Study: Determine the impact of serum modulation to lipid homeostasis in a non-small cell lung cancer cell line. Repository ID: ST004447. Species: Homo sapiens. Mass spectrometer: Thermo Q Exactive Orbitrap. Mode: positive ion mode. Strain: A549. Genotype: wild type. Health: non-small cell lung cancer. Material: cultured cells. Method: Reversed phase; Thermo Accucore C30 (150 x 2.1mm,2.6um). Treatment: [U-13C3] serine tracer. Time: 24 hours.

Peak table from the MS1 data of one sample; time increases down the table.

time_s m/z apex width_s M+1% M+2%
1079 837.534 2.1e5 8 - -
1079 864.523 1.9e5 19 80 -
1079 299.200 1.8e5 13 - -
1079 372.318 1.8e5 6 - -
1079 838.510 1.5e5 7 - -
1079 541.290 1.4e5 6 - -
1079 406.138 1.4e5 7 - -
1079 776.567 1.3e5 3 - -
1079 373.097 1.2e5 14 - -
1080 712.525 6.5e5 9 38 -
1080 1341.589 6.2e5 3 65 -
1080 544.457 2.1e5 6 - -
1080 285.184 2.0e5 12 - -
1080 763.558 1.8e5 8 - -
1080 355.367 1.6e5 9 - -
1080 698.264 1.3e5 3 - -
1080 203.579 1.0e5 7 - -
1080 319.283 1.0e5 5 - -
1081 724.569 1.9e5 7 - -
1081 838.610 1.8e5 16 - -
1081 290.159 1.2e5 5 - -
1081 310.143 1.1e5 9 - -
1081 764.519 7.2e5 8 36 -
1081 720.365 6.0e5 4 38 -
1081 768.586 4.7e5 7 - -
1081 368.388 4.0e5 7 - -
1081 848.269 3.3e5 7 - -
1081 849.272 3.0e5 7 - -
1081 250.086 1.9e5 19 - -
1081 419.315 1.6e5 26 - -
1081 716.200 1.3e5 7 - -
1081 452.248 9.4e4 6 - -
1082 594.160 3.4e5 10 - -
1082 232.075 2.2e5 19 - -
1082 1036.262 1.6e5 10 - -
1082 411.382 1.4e5 22 - -
1082 842.302 1.4e5 5 - -
1082 701.333 1.3e5 2 - -
1082 392.227 1.3e5 5 - -
1082 532.438 1.2e5 5 - -
1082 240.232 1.1e5 10 - -
1082 232.390 1.1e5 5 - -
1082 617.465 2.5e5 99 - -
1082 385.273 2.4e5 6 - -
1082 859.328 2.4e5 6 - -
1082 793.494 2.2e5 9 - -
1082 281.050 2.0e5 44 - -
1082 844.224 2.0e5 8 - -
1082 780.212 1.6e5 14 - -
1082 334.185 1.5e5 13 - -
1082 1250.299 1.3e5 4 - -
1082 492.441 9.9e4 3 - -
1083 790.742 7.1e5 6 - -
1083 791.746 6.0e5 5 27 -
1083 404.388 4.8e5 5 32 -
1083 521.503 2.7e5 19 - -
1083 779.576 2.6e5 7 - -
1083 779.541 2.1e5 6 - -
1083 787.518 1.8e5 13 - -
1083 343.295 1.8e5 24 - -
1083 509.474 1.6e5 9 - -
1083 1314.312 1.5e5 3 - -
1083 596.327 1.4e5 3 - -
1083 972.250 1.3e5 8 - -
1083 397.237 1.2e5 7 - -
1083 379.237 5.0e5 13 34 -
1083 777.069 2.2e5 10 - -
1083 704.211 1.5e5 14 - -
1083 888.638 1.4e5 5 - -
1083 661.479 1.3e5 3 - -
1084 786.482 2.4e5 6 52 -
1085 778.537 3.7e5 7 - -
1085 389.111 2.3e5 39 - -
1085 712.337 2.0e5 35 - -
1085 633.524 1.8e5 7 57 -
1085 757.550 1.8e5 6 - -
1085 315.195 1.7e5 23 - -
1085 672.540 1.6e5 22 - -
1085 531.407 1.4e5 11 - -
1085 297.082 4.1e5 32 - -
1085 826.509 1.9e5 12 64 -
1085 428.409 1.7e5 9 - -
1085 851.250 1.5e5 29 - -
1085 1164.285 1.3e5 5 - -
1086 1339.779 5.7e5 5 64 29
1086 739.544 4.1e5 15 - -
1086 670.186 4.1e5 11 57 40
1086 792.489 3.6e5 11 - -
1086 417.729 2.1e5 6 - -
1086 777.232 1.8e5 18 - -
1086 678.506 1.5e5 3 - -
1086 840.586 1.5e5 10 - -
1086 1000.286 1.4e5 13 - -
1086 333.299 1.2e5 6 - -
1086 750.594 7.4e5 9 - -
1086 756.543 5.6e5 9 - -
1086 763.561 2.4e5 4 - -
1086 463.130 2.1e5 35 - -
1086 814.534 1.5e5 7 - -
1086 999.286 1.2e5 2 - -
1087 836.537 1.8e5 15 - -
1087 852.524 1.5e5 5 - -
1087 743.606 1.1e5 7 - -
1087 495.265 7.5e5 6 35 -
1087 744.581 5.2e5 8 - -
1087 911.282 4.2e5 10 48 -
1087 722.527 1.7e5 7 - -
1087 443.340 1.3e5 18 - -
1087 807.636 1.3e5 11 - -
1088 769.584 6.8e5 7 - -
1088 795.598 5.8e5 10 - -
1088 646.581 4.4e5 6 - -
1088 726.462 3.2e5 6 44 -
1088 439.203 2.9e5 6 - -
1088 1325.900 2.3e5 3 - -
1088 707.492 1.7e5 5 - -
1088 1379.002 1.6e5 6 112 -
1088 762.560 1.6e5 7 - -
1088 233.036 1.4e5 4 - -
1088 1394.998 1.4e5 5 - -
1088 874.554 1.2e5 4 - -
1088 1054.637 9.6e4 7 - -
1089 982.616 7.3e5 10 66 29
1089 1000.786 4.2e5 7 76 -
1089 778.588 2.2e5 7 66 -
1089 1355.003 1.5e5 6 79 -
1089 387.135 1.1e5 5 - -
1089 615.451 1.0e5 6 - -
1089 721.506 6.0e5 7 - -
1089 736.543 5.2e5 11 57 -
1089 648.496 3.0e5 5 - -
1089 1347.879 2.5e5 5 96 51
1089 873.622 2.3e5 6 - -
1089 383.140 2.1e5 6 - -
1089 736.608 2.1e5 9 - -
1089 667.448 1.9e5 7 - -
1089 650.644 1.9e5 11 - -
1089 745.585 1.4e5 5 - -
1089 612.162 1.4e5 3 - -
1090 563.503 2.8e5 6 - -
1090 629.551 2.6e5 6 53 -
1090 647.584 2.5e5 5 - -
1090 711.519 2.4e5 7 - -
1090 694.496 2.2e5 7 - -
1090 858.279 1.5e5 7 - -
1090 889.579 1.3e5 6 - -
1090 763.413 1.2e5 8 - -
1090 812.507 1.9e5 5 - -
1090 495.233 1.2e5 7 - -
1090 299.200 1.1e5 12 - -
1090 651.534 1.1e5 6 - -
1091 930.605 3.3e5 6 51 -
1091 731.492 2.3e5 8 - -
1091 680.655 1.6e5 6 - -
1091 552.273 1.4e5 13 - -
1091 367.268 1.4e5 17 - -
1091 512.415 1.3e5 16 - -
1091 925.270 1.0e5 6 - -
1091 714.541 7.4e5 8 52 -
1091 568.534 3.7e5 6 43 -
1091 535.433 1.9e5 6 - -
1091 844.581 1.9e5 10 - -
1091 811.506 1.7e5 3 - -
1091 1074.306 1.3e5 11 - -
1091 275.257 1.1e5 4 - -
1092 589.518 3.9e5 7 38 -
1092 530.477 3.8e5 7 34 -
1092 581.606 2.5e5 7 - -
1092 495.440 2.3e5 9 - -
1092 804.529 1.5e5 7 - -
1092 596.327 1.4e5 9 - -
1092 341.099 1.4e5 8 - -
1093 906.258 1.4e5 5 - -
1093 564.579 1.4e5 2 - -
1093 600.468 1.1e5 3 - -
1093 737.611 9.5e4 4 - -
1093 696.492 3.8e5 5 36 -
1093 771.563 2.9e5 8 - -
1093 752.520 2.5e5 5 54 -
1093 840.588 1.4e5 5 - -
1094 580.602 4.3e5 8 - -
1094 610.613 3.6e5 7 45 -
1094 533.493 2.2e5 6 - -
1094 896.254 1.7e5 4 - -
1094 848.555 1.6e5 16 - -
1094 936.647 1.3e5 6 - -
1094 285.184 1.3e5 11 - -
1094 372.318 1.2e5 12 - -
1094 249.133 1.1e5 5 - -
1094 223.063 4.1e5 36 - -
1094 1157.010 3.8e5 5 87 -
1094 695.567 2.7e5 13 - -
1094 563.576 2.4e5 7 - -
1094 399.250 1.7e5 5 - -
1094 1164.285 1.7e5 7 - -
1094 849.290 1.7e5 3 221 -
1094 561.448 1.2e5 6 - -
1094 1381.016 1.1e5 5 - -
1094 538.519 1.0e5 3 - -
1094 223.096 1.0e5 9 - -
